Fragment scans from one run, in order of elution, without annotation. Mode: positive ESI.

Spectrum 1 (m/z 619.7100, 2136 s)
W [below 15%]: 304.307; 505.337; 563.376 | M [15-50%]: 175.133; 177.164; 191.179; 233.175; 283.283; 339.344; 350.256; 357.261; 447.293 | S [above 50% of base peak]: 247.242; 265.252; 282.279; 303.304; 321.314; 338.341

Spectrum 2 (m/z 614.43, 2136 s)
W [below 15%]: 177.163; 191.179; 233.174; 266.256; 313.203; 360.323; 447.292; 505.332; 563.374; 612.415; 614.431 | M [15-50%]: 175.133; 248.245; 265.252; 283.284; 313.273 | S [above 50% of base peak]: 247.242; 282.279

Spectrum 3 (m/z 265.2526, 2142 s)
M [15-50%]: 57.071; 67.055; 71.086; 100.991; 111.117; 131.002; 135.117; 146.996; 165.007; 265.252 | S [above 50% of base peak]: 69.071; 81.071; 83.086; 84.960; 95.086; 97.102; 109.102; 121.101

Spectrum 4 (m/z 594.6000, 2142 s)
W [below 15%]: 175.133; 282.278; 303.304; 312.325; 313.205; 321.315; 325.755; 326.256; 331.214; 338.236; 338.341; 339.345; 340.356; 412.273 | M [15-50%]: 257.267 | S [above 50% of base peak]: 256.263

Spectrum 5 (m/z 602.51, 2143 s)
W [below 15%]: 257.268; 282.279; 313.204; 331.212; 338.236; 389.252; 447.294; 563.375 | M [15-50%]: 175.133; 233.175; 304.260; 313.274; 319.224; 321.240; 339.219; 505.336 | S [above 50% of base peak]: 256.263; 320.256

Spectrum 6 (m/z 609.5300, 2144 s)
W [below 15%]: 233.175; 282.279; 283.260; 325.754; 331.215; 338.236; 355.070; 447.291; 505.335; 563.377 | M [15-50%]: 174.992; 175.133; 310.281; 313.204; 329.172; 354.269 | S [above 50% of base peak]: 309.278; 353.266

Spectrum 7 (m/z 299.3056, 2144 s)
M [15-50%]: 57.071; 71.086; 85.102; 97.065; 100.076; 107.086; 109.102; 111.081; 111.117; 114.092; 121.101; 135.117; 149.133 | S [above 50% of base peak]: 69.071; 81.070; 83.086; 95.086; 97.102

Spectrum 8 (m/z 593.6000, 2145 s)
W [below 15%]: 282.279; 303.304; 309.203; 309.279; 312.325; 313.206; 321.315; 325.755; 326.257; 338.236; 338.341; 339.344; 412.273 | M [15-50%]: 257.267 | S [above 50% of base peak]: 256.263

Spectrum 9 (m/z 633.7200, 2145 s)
W [below 15%]: 175.133; 231.142; 305.264; 313.204; 350.257; 350.759; 447.293; 563.378; 621.418 | M [15-50%]: 304.261; 354.269 | S [above 50% of base peak]: 353.266

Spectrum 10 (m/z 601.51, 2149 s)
W [below 15%]: 253.141; 282.280; 304.261; 313.204; 313.275; 318.240; 321.260; 338.236; 447.293; 505.335; 563.377; 601.514 | M [15-50%]: 175.133; 256.263; 319.223; 321.239; 339.219 | S [above 50% of base peak]: 320.256

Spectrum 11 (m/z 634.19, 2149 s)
W [below 15%]: 175.133; 231.143; 305.264; 505.335; 563.377; 621.419 | M [15-50%]: 304.261; 354.268 | S [above 50% of base peak]: 353.266

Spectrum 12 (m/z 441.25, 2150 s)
W [below 15%]: 123.117; 256.263; 302.255; 311.295; 313.205; 331.216; 335.190; 339.220; 353.207; 366.231; 368.351; 382.204; 383.207 | M [15-50%]: 301.754; 338.236; 355.212 | S [above 50% of base peak]: 301.252; 354.208

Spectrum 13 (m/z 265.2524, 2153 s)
M [15-50%]: 57.071; 59.050; 67.055; 71.086; 87.045; 100.991; 121.101; 131.002; 135.117; 146.996; 165.007 | S [above 50% of base peak]: 69.071; 81.070; 83.086; 84.960; 95.086; 97.102; 109.101

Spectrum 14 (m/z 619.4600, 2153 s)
W [below 15%]: 175.133; 184.170; 191.179; 198.185; 248.245; 266.255; 304.307; 322.318 | M [15-50%]: 177.164; 265.252; 283.283; 303.304; 321.315; 339.345; 340.355 | S [above 50% of base peak]: 247.242; 282.279; 338.341

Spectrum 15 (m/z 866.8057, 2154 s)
W [below 15%]: 81.070; 87.045; 89.060; 99.081; 115.076; 117.091; 301.754; 302.255; 313.204; 331.215 | M [15-50%]: 301.252; 305.264 | S [above 50% of base peak]: 304.261

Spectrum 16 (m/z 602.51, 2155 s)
W [below 15%]: 321.260; 331.212; 338.235; 389.249 | M [15-50%]: 175.133; 233.174; 282.279; 304.260; 313.204; 313.274; 319.224; 321.232; 339.217; 447.292; 505.335; 563.377 | S [above 50% of base peak]: 256.263; 320.257

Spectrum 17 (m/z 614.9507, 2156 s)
W [below 15%]: 177.164; 191.179; 233.174; 284.287; 304.259; 313.205; 314.277; 335.255; 533.345; 563.374 | M [15-50%]: 175.133; 248.245; 266.256; 283.283; 313.274 | S [above 50% of base peak]: 247.242; 265.252; 282.279

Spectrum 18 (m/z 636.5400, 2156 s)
W [below 15%]: 175.133; 233.174; 305.264; 355.272; 525.182; 581.244; 621.417 | M [15-50%]: 304.261; 354.269 | S [above 50% of base peak]: 353.266

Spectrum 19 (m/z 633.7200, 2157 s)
W [below 15%]: 175.133; 231.143; 233.175; 305.263; 350.258; 350.759; 621.416 | M [15-50%]: 304.261; 354.269 | S [above 50% of base peak]: 353.266

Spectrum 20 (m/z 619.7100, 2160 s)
W [below 15%]: 175.133; 184.170; 191.179; 212.201; 248.245; 266.255; 304.307; 322.318 | M [15-50%]: 177.164; 265.252; 283.283; 339.345; 340.356 | S [above 50% of base peak]: 247.242; 282.279; 303.304; 321.315; 338.341

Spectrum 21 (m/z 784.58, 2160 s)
W [below 15%]: 231.142; 233.174; 247.242; 282.279; 309.278; 313.204; 313.273; 350.257; 447.293; 455.313; 621.418; 637.392; 679.460; 695.434; 737.502; 753.475 | M [15-50%]: 228.204 | S [above 50% of base peak]: 227.200

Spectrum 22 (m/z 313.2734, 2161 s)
W [below 15%]: 55.055; 89.060; 91.055; 123.117; 313.274 | M [15-50%]: 57.034; 67.055; 69.071; 81.070; 83.086; 95.086; 97.101; 109.101; 135.044; 161.096 | S [above 50% of base peak]: 57.071; 71.086; 85.102

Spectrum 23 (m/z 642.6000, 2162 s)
W [below 15%]: 252.148; 313.203; 579.349 | M [15-50%]: 233.174; 282.279; 283.260; 305.264; 313.273; 361.327; 389.249; 405.215; 447.292; 505.333; 563.376; 621.418; 637.388 | S [above 50% of base peak]: 304.260; 360.323

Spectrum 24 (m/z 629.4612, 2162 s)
W [below 15%]: 223.064; 233.174; 357.067 | M [15-50%]: 175.133; 227.200; 282.279; 285.009; 299.061; 313.204; 313.273; 349.271; 350.759; 355.069; 356.070; 359.028; 387.241 | S [above 50% of base peak]: 231.143; 350.257

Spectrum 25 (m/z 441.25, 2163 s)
W [below 15%]: 302.255; 313.205; 331.217; 335.190; 353.209; 355.212; 366.231; 382.203; 383.207 | M [15-50%]: 301.754; 338.237 | S [above 50% of base peak]: 301.252; 354.209

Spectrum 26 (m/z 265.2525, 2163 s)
M [15-50%]: 55.055; 57.071; 67.055; 93.070; 107.086; 111.117; 149.133; 165.007; 265.252 | S [above 50% of base peak]: 69.071; 81.071; 83.086; 84.960; 95.086; 97.102; 109.102; 121.101; 135.117

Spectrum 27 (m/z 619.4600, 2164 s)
W [below 15%]: 175.133; 184.170; 191.179; 198.185; 248.245; 266.255; 304.308; 322.319 | M [15-50%]: 177.164; 265.252; 283.283; 339.345; 340.356 | S [above 50% of base peak]: 247.242; 282.279; 303.304; 321.314; 338.342

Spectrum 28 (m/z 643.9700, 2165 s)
M [15-50%]: 282.279; 305.264; 313.203; 313.273; 361.327; 377.236; 389.251; 405.215; 435.277; 447.292; 505.334; 563.377; 637.390; 641.934 | S [above 50% of base peak]: 233.175; 304.261; 360.323; 621.418

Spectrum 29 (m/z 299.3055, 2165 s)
M [15-50%]: 57.071; 71.086; 81.071; 97.065; 100.076; 107.086; 109.102; 111.081; 111.117; 114.092; 121.101; 135.117; 149.133; 247.242 | S [above 50% of base peak]: 69.071; 83.086; 95.086; 97.102

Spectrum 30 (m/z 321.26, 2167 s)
W [below 15%]: 282.788 | M [15-50%]: 190.028; 204.044; 229.051; 248.069 | S [above 50% of base peak]: 247.062; 321.259

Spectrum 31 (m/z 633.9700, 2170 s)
W [below 15%]: 227.200; 305.264; 350.257 | M [15-50%]: 304.261; 354.269 | S [above 50% of base peak]: 353.266

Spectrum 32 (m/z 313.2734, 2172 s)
W [below 15%]: 89.060; 121.101; 123.117; 313.274 | M [15-50%]: 57.034; 67.055; 69.071; 81.070; 83.086; 91.055; 97.102; 109.102; 135.044; 161.096 | S [above 50% of base peak]: 57.071; 71.086; 85.102; 95.086

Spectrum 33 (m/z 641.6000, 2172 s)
W [below 15%]: 177.164; 265.253; 282.279; 301.252; 313.203; 313.273; 389.249; 405.216; 447.293; 505.336; 563.374; 621.418 | M [15-50%]: 233.175; 283.262; 305.264; 361.327 | S [above 50% of base peak]: 304.261; 360.323

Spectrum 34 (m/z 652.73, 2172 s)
W [below 15%]: 199.169; 228.204; 233.175; 282.278; 313.203; 335.190; 372.177; 447.294; 505.333; 525.180; 563.377; 581.243; 621.414 | S [above 50% of base peak]: 227.200

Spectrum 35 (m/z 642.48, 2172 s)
W [below 15%]: 177.164; 301.252; 305.264; 313.203; 313.272; 331.212; 389.249; 405.213; 447.292 | M [15-50%]: 233.174; 282.279; 283.261; 361.326; 505.335; 563.378; 621.417 | S [above 50% of base peak]: 304.261; 360.323

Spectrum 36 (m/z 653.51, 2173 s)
W [below 15%]: 199.169; 233.174; 283.260; 313.203; 331.210; 335.191; 350.258; 389.249; 447.292; 505.333; 525.181; 563.376; 581.242; 621.418; 637.400 | M [15-50%]: 228.204; 374.303 | S [above 50% of base peak]: 227.200

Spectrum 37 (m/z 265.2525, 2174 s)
M [15-50%]: 55.055; 57.071; 67.055; 71.086; 93.070; 107.086; 111.117; 121.101; 135.117; 149.132; 265.252 | S [above 50% of base peak]: 69.071; 81.070; 83.086; 84.960; 95.086; 97.102; 109.101

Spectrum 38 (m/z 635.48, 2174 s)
W [below 15%]: 175.133; 305.264; 355.271 | M [15-50%]: 227.200; 304.260; 354.268 | S [above 50% of base peak]: 353.266

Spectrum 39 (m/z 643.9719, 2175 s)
M [15-50%]: 282.278; 305.265; 313.273; 331.213; 365.264; 389.249; 405.214; 622.423; 641.936 | S [above 50% of base peak]: 233.174; 304.261; 313.202; 360.323; 361.327; 447.293; 505.334; 563.375; 621.417

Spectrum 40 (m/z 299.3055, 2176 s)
M [15-50%]: 57.071; 71.086; 81.070; 85.102; 97.065; 100.076; 107.086; 109.102; 111.081; 111.117; 114.092; 121.101; 135.117; 149.132 | S [above 50% of base peak]: 69.071; 83.086; 95.086; 97.102

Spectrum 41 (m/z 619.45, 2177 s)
W [below 15%]: 177.164; 191.179; 198.186; 212.200; 248.245; 266.256; 304.308; 313.233; 322.318; 340.356 | M [15-50%]: 265.252; 283.282; 303.304; 339.345 | S [above 50% of base peak]: 247.242; 282.279; 321.315; 338.341

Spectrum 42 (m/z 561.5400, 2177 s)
W [below 15%]: 156.138; 163.148; 165.164; 167.143; 170.154; 177.164; 184.170; 191.179; 198.185; 205.195; 212.200 | M [15-50%]: 265.252 | S [above 50% of base peak]: 247.242; 282.279

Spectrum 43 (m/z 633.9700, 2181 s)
W [below 15%]: 227.200; 231.142; 305.264; 350.257; 350.758 | M [15-50%]: 304.260; 354.268 | S [above 50% of base peak]: 353.266

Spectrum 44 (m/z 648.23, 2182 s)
W [below 15%]: 247.242; 304.261; 313.204; 319.224; 339.241; 368.388; 389.250; 447.293; 505.335; 563.377; 621.418 | M [15-50%]: 233.175; 282.279; 367.235; 367.281 | S [above 50% of base peak]: 320.257; 338.236; 366.231

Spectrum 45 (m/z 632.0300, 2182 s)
W [below 15%]: 175.133; 223.048; 282.279; 313.205; 313.273; 331.215; 351.256; 387.241 | M [15-50%]: 231.143; 304.261; 350.257; 350.759 | S [above 50% of base peak]: 353.266

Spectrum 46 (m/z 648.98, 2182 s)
W [below 15%]: 247.241; 339.243; 579.348 | M [15-50%]: 233.174; 282.279; 313.202; 320.256; 367.235; 367.281; 368.388; 389.250; 447.293; 505.334; 563.377; 621.418; 647.461 | S [above 50% of base peak]: 338.236; 366.231

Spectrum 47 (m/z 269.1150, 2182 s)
M [15-50%]: 55.055; 67.055; 81.070; 83.086; 85.102; 89.060; 93.070; 95.086; 97.102; 98.985; 109.102; 121.101; 131.002; 149.012; 165.007 | S [above 50% of base peak]: 57.071; 69.071; 71.086

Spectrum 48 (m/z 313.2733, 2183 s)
W [below 15%]: 55.055; 89.060; 91.055; 123.117; 135.044; 161.096 | M [15-50%]: 57.034; 67.055; 69.071; 81.070; 83.086; 97.102; 109.101; 313.272 | S [above 50% of base peak]: 57.071; 71.086; 85.102; 95.086

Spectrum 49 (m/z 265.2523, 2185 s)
M [15-50%]: 55.055; 57.071; 67.055; 71.086; 93.070; 107.086; 111.117; 149.132; 265.252 | S [above 50% of base peak]: 69.071; 81.070; 83.086; 84.960; 95.086; 97.102; 109.102; 121.101; 135.117

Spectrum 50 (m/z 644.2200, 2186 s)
M [15-50%]: 265.252; 282.279; 305.265; 313.204; 350.257; 389.249; 405.215; 407.210; 447.292; 505.334; 563.376; 641.941 | S [above 50% of base peak]: 233.175; 304.261; 313.273; 360.323; 361.327; 621.419

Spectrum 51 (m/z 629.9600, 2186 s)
W [below 15%]: 223.047; 227.200; 239.237; 247.242; 265.252; 283.283; 285.009; 325.755; 331.215; 349.271; 355.069 | M [15-50%]: 282.279; 313.205; 313.273; 350.759; 387.241 | S [above 50% of base peak]: 231.143; 350.257

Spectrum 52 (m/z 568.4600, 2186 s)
W [below 15%]: 157.086; 227.200; 247.242; 248.245; 249.249; 266.256; 267.258; 282.279; 283.283; 284.288; 285.296; 301.754; 312.297; 568.458 | M [15-50%]: 301.252; 311.294; 369.355 | S [above 50% of base peak]: 368.352

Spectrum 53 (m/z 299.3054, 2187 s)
M [15-50%]: 71.086; 85.102; 97.065; 100.076; 107.086; 109.102; 111.081; 111.117; 114.092; 121.101; 135.117; 149.132 | S [above 50% of base peak]: 57.071; 69.071; 81.070; 83.086; 95.086; 97.102

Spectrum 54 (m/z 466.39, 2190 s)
W [below 15%]: 131.002; 149.012; 207.142; 223.064; 225.042; 282.279; 314.208; 325.755; 326.256; 331.215; 359.028; 385.292 | M [15-50%]: 311.294; 313.205; 328.321; 338.236; 412.273 | S [above 50% of base peak]: 368.352

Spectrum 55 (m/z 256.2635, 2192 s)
W [below 15%]: 55.055; 74.061; 76.076; 81.070; 85.102; 88.076; 89.060; 95.086; 97.102; 102.092; 109.102; 121.101; 254.248 | M [15-50%]: 57.071; 69.071; 71.086; 83.086 | S [above 50% of base peak]: 256.263

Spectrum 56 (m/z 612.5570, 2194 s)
M [15-50%]: 71.086; 85.102; 100.076; 114.092; 121.101; 149.133; 247.242; 282.279 | S [above 50% of base peak]: 57.071; 59.050; 69.071; 81.071; 83.086; 95.086; 97.102; 109.102; 111.117; 135.117

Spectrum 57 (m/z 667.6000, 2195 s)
M [15-50%]: 233.175; 313.203; 339.345; 354.209; 368.389; 389.249; 405.216; 447.293; 505.335; 563.375; 621.419 | S [above 50% of base peak]: 283.262; 303.304; 311.294; 313.273; 321.315; 338.341; 353.266

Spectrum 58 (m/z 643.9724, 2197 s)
M [15-50%]: 282.279; 283.260; 305.264; 331.214; 389.249; 405.214; 447.293; 505.334; 641.935 | S [above 50% of base peak]: 233.174; 304.261; 313.205; 313.273; 350.258; 360.323; 361.327; 563.376; 621.417

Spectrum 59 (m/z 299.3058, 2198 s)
M [15-50%]: 71.086; 85.102; 97.065; 100.076; 107.086; 109.101; 111.081; 111.117; 114.092; 121.101; 135.117; 149.132 | S [above 50% of base peak]: 57.071; 69.071; 81.070; 83.086; 95.086; 97.102

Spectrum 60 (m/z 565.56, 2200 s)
W [below 15%]: 156.138; 165.164; 167.143; 177.163; 184.169; 191.179; 266.255; 284.291 | M [15-50%]: 163.148; 248.245; 265.252; 283.282 | S [above 50% of base peak]: 247.242; 282.279

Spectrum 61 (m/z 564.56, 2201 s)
W [below 15%]: 156.138; 163.148; 165.164; 167.143; 170.154; 177.163; 181.159; 191.179; 198.185; 212.201; 226.216; 248.245; 266.255; 284.295 | M [15-50%]: 265.252; 283.282 | S [above 50% of base peak]: 247.242; 282.279

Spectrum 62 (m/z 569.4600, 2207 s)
W [below 15%]: 227.200; 301.253; 312.297; 370.359; 394.367; 569.461 | M [15-50%]: 311.294; 369.355 | S [above 50% of base peak]: 368.352

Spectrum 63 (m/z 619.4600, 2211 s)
W [below 15%]: 177.164; 184.169; 191.179; 212.201; 226.216; 248.245; 266.256; 304.308; 322.318 | M [15-50%]: 265.252; 283.283; 303.304; 339.345; 340.356 | S [above 50% of base peak]: 247.242; 282.279; 321.315; 338.341

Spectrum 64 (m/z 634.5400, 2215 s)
W [below 15%]: 233.174; 282.278; 305.265; 311.192; 313.202; 319.194; 331.213; 337.203; 338.237; 447.292; 505.335; 563.378; 621.421 | M [15-50%]: 175.133; 227.200; 304.261; 354.269 | S [above 50% of base peak]: 353.266

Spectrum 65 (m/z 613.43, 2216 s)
W [below 15%]: 175.133; 227.200; 233.174; 247.242; 265.252; 282.279; 283.262; 285.009; 304.261; 313.204; 313.274; 331.215; 355.069; 447.293; 505.336; 533.345; 563.376 | S [above 50% of base peak]: 613.428

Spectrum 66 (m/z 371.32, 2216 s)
W [below 15%]: 111.044; 129.055; 266.998; 268.977; 269.978; 299.061; 299.189; 313.204; 331.215; 343.081; 356.070; 357.068; 358.104 | M [15-50%]: 268.263; 286.009; 287.007; 355.069 | S [above 50% of base peak]: 285.009

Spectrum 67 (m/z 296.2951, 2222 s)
M [15-50%]: 55.055; 67.055; 85.102; 93.070; 107.086; 114.092; 121.101; 123.117; 135.117; 283.030 | S [above 50% of base peak]: 57.071; 69.071; 71.086; 81.070; 83.086; 95.086; 97.102; 109.102

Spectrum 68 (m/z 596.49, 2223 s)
W [below 15%]: 175.133; 247.242; 282.279; 285.010; 299.061; 299.190; 311.190; 312.297; 313.205; 317.203; 331.215; 355.070; 394.367; 517.365; 596.489 | M [15-50%]: 311.293; 369.355 | S [above 50% of base peak]: 368.352

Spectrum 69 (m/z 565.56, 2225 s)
W [below 15%]: 156.138; 163.148; 165.164; 167.143; 170.154; 177.164; 181.159; 184.169; 191.180; 212.200; 226.216; 266.256 | M [15-50%]: 248.246; 265.252; 283.282; 284.294 | S [above 50% of base peak]: 247.242; 282.279

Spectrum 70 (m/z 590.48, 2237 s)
W [below 15%]: 175.133; 247.242; 282.279; 284.295; 304.261; 305.264; 307.194; 307.281; 354.210 | M [15-50%]: 171.138; 227.200; 253.141; 306.276; 310.207; 310.310; 325.205; 353.212 | S [above 50% of base peak]: 309.203

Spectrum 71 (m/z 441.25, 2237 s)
W [below 15%]: 157.084; 227.200; 302.256; 311.189; 313.204; 335.191; 336.195; 339.221; 341.236; 353.208; 366.231; 383.208 | M [15-50%]: 301.754; 338.237; 355.212; 382.204 | S [above 50% of base peak]: 301.252; 354.209

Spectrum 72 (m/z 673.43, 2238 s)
W [below 15%]: 227.200; 233.175; 284.295; 303.304; 321.315; 338.237; 338.341; 430.217; 447.294; 462.189; 505.336; 563.375; 621.418; 670.957; 671.458 | M [15-50%]: 394.302 | S [above 50% of base peak]: 393.297; 673.428

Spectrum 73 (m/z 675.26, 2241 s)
W [below 15%]: 227.200; 233.175; 282.279; 303.304; 321.315; 338.237; 430.217; 447.292; 462.189; 563.376; 579.349; 621.418; 637.392 | M [15-50%]: 284.294; 338.342; 394.301 | S [above 50% of base peak]: 393.297; 673.428

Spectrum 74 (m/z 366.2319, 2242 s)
W [below 15%]: 57.071; 69.071; 71.086; 81.070; 83.086; 85.060; 95.086; 97.102; 320.225; 325.205; 336.221; 356.247 | M [15-50%]: 84.960; 339.241 | S [above 50% of base peak]: 338.236

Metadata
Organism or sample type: Theonella swinhoei
Mass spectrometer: Q Exactive
Preparation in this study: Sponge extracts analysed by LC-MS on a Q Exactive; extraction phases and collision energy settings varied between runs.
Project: Theonella swinhoei (white chemotype)
Repository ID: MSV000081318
